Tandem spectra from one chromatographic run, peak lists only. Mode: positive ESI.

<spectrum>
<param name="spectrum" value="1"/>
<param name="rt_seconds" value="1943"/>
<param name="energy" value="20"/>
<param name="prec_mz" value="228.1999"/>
<mass>95.085 81.070 109.102</mass>
<y>1.00 0.48 0.47</y>
</spectrum>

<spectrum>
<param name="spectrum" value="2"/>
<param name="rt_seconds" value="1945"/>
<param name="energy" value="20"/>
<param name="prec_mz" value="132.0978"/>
<mass>86.097 89.071</mass>
<y>1.00 0.22</y>
</spectrum>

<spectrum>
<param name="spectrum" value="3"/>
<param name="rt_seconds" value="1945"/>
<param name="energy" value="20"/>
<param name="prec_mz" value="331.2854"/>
<mass>91.055 149.024</mass>
<y>1.00 0.38</y>
</spectrum>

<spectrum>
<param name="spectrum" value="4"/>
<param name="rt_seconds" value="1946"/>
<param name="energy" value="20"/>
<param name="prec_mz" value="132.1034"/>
<mass>86.097</mass>
<y>1.00</y>
</spectrum>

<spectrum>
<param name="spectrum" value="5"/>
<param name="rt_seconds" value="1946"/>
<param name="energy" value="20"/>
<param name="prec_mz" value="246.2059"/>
<mass>246.208</mass>
<y>1.00</y>
</spectrum>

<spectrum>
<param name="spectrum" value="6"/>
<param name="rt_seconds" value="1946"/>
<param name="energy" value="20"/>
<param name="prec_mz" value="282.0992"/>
<mass>265.004 282.099</mass>
<y>1.00 0.99</y>
</spectrum>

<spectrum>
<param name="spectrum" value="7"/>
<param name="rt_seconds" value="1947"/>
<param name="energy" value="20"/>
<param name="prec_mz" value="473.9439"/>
<mass>464.955</mass>
<y>1.00</y>
</spectrum>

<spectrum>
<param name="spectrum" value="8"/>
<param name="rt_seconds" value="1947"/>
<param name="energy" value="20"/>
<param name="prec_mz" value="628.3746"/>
<mass>628.371</mass>
<y>1.00</y>
</spectrum>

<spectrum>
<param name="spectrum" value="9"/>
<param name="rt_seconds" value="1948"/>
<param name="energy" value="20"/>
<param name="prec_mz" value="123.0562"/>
<mass>122.096</mass>
<y>1.00</y>
</spectrum>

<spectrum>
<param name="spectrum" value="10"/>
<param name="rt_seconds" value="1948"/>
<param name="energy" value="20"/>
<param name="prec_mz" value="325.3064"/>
<mass>311.294</mass>
<y>1.00</y>
</spectrum>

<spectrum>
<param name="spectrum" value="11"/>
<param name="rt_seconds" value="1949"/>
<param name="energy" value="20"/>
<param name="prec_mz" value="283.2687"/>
<mass>73.029 95.085</mass>
<y>1.00 0.91</y>
</spectrum>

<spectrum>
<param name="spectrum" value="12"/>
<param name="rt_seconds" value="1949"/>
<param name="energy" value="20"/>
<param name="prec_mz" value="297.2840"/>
<mass>95.087</mass>
<y>1.00</y>
</spectrum>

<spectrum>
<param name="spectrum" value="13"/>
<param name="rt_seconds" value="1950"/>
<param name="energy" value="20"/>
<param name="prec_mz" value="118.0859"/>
<mass>72.081</mass>
<y>1.00</y>
</spectrum>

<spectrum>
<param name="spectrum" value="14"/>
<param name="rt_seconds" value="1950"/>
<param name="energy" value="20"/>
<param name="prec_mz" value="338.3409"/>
<mass>90.055 338.346</mass>
<y>1.00 0.88</y>
</spectrum>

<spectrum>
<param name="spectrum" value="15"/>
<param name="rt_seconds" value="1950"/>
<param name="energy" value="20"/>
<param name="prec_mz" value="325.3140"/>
<mass>311.295</mass>
<y>1.00</y>
</spectrum>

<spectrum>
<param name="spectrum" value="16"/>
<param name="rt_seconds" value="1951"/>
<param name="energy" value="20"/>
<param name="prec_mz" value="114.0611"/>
<mass>70.066</mass>
<y>1.00</y>
</spectrum>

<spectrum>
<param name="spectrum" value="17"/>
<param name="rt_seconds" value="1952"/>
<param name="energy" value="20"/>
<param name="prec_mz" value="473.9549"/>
<mass>473.959 464.957</mass>
<y>1.00 0.67</y>
</spectrum>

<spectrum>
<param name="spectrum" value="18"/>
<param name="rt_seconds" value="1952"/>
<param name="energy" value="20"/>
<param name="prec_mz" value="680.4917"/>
<mass>663.454 664.456 607.394 665.464 608.393</mass>
<y>1.00 0.45 0.13 0.11 0.09</y>
</spectrum>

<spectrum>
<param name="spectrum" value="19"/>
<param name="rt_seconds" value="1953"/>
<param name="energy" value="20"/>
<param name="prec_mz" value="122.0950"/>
<mass>122.096</mass>
<y>1.00</y>
</spectrum>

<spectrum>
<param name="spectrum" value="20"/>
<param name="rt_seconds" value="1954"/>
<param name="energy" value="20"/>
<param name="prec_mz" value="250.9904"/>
<mass>241.987 223.976 250.988 196.965</mass>
<y>1.00 0.79 0.41 0.27</y>
</spectrum>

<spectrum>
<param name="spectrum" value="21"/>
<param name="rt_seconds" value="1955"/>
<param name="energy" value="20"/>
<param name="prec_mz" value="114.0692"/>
<mass>114.065 70.065</mass>
<y>1.00 0.90</y>
</spectrum>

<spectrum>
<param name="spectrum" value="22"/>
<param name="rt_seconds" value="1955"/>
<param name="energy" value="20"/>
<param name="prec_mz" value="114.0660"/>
<mass>70.064 114.067</mass>
<y>1.00 0.76</y>
</spectrum>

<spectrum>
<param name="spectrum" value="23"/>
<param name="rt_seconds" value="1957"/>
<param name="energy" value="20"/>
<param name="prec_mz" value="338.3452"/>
<mass>90.055 338.345</mass>
<y>1.00 0.83</y>
</spectrum>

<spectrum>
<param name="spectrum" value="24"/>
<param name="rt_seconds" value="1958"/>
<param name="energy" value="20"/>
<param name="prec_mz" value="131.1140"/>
<mass>86.096</mass>
<y>1.00</y>
</spectrum>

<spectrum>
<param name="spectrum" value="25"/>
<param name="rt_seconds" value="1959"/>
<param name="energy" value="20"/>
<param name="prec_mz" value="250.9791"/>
<mass>223.977 241.986 196.965</mass>
<y>1.00 0.91 0.59</y>
</spectrum>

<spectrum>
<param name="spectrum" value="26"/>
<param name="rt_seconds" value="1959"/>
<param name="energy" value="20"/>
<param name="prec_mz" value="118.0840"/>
<mass>72.081</mass>
<y>1.00</y>
</spectrum>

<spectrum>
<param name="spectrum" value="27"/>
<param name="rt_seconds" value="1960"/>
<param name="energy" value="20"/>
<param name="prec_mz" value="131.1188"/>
<mass>86.097 131.119</mass>
<y>1.00 0.19</y>
</spectrum>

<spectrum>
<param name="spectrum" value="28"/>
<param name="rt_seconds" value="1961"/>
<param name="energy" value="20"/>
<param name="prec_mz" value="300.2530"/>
<mass>283.264 265.215</mass>
<y>1.00 0.84</y>
</spectrum>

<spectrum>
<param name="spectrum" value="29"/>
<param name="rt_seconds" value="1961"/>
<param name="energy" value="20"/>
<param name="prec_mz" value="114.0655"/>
<mass>114.067 70.066</mass>
<y>1.00 0.87</y>
</spectrum>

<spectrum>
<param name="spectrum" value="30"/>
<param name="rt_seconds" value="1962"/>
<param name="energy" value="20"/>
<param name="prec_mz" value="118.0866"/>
<mass>72.081</mass>
<y>1.00</y>
</spectrum>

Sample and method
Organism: Homo sapiens
Instrument: Bruker Impact II QqTOF
Study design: Serum metabolomics of adults with NAFLD-related cirrhosis, grouped as compensated or decompensated at baseline. The study asks whether serum metabolic signatures support gut microbial signatures of hepatic decompensation.
Clinical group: compensated NAFLD-related cirrhosis
Method: HILIC; SeQuant ZIC-pHILIC Column; Bruker Impact II QqTOF
Material: serum
Sample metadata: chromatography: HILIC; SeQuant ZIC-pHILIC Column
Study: Cirrhosis-related metabolomics study
